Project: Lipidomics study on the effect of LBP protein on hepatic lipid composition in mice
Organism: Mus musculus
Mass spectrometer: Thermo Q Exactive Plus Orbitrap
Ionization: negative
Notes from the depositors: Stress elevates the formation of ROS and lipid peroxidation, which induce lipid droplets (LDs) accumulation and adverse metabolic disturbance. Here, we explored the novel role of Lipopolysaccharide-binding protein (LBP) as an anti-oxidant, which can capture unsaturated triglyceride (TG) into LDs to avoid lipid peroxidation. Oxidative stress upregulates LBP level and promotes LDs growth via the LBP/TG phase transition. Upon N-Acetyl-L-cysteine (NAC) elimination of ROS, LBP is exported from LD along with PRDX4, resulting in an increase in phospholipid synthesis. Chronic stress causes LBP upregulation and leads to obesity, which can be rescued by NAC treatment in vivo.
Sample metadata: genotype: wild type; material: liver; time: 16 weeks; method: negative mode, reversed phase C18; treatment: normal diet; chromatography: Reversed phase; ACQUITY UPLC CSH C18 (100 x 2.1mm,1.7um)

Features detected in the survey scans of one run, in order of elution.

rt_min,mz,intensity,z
11.29,273.1324,4.2e4,-
11.29,499.3261,3.8e4,-
11.32,1207.7104,1.4e5,1
11.32,201.9390,5.5e4,-
11.32,1275.6970,4.9e4,-
11.32,316.0341,4.1e4,-
11.32,819.6101,3.9e4,-
11.32,331.1740,3.6e4,-
11.34,958.5488,2.5e5,1
11.34,884.5643,2.4e5,-
11.34,1046.5195,2.1e5,1
11.34,208.1505,2.0e5,-
11.34,1114.5063,1.9e5,1
11.34,1098.5329,1.7e5,1
11.34,1172.5361,1.7e5,1
11.34,752.5559,1.6e5,-
11.34,1026.5360,1.5e5,1
11.34,849.5921,1.4e5,1
11.34,914.5085,1.3e5,1
11.34,984.5513,1.2e5,1
11.34,939.5981,1.2e5,-
11.34,778.5709,1.2e5,-
11.34,208.4015,1.0e5,-
11.34,1094.5232,1.0e5,-
11.34,208.1568,9.9e4,-
11.34,1166.5193,9.7e4,1
11.34,952.5506,9.7e4,-
11.34,946.5820,9.4e4,1
11.34,390.8677,8.5e4,-
11.34,493.2387,7.9e4,-
11.34,1182.4935,7.6e4,-
11.34,215.0237,7.2e4,-
11.34,1052.5387,7.0e4,1
11.34,1234.5076,6.9e4,-
11.34,1250.4786,6.1e4,-
11.34,301.5462,5.0e4,-
11.34,229.9353,4.7e4,-
11.34,233.9285,4.3e4,-
11.34,207.9740,4.3e4,-
11.34,1082.5560,4.1e4,-
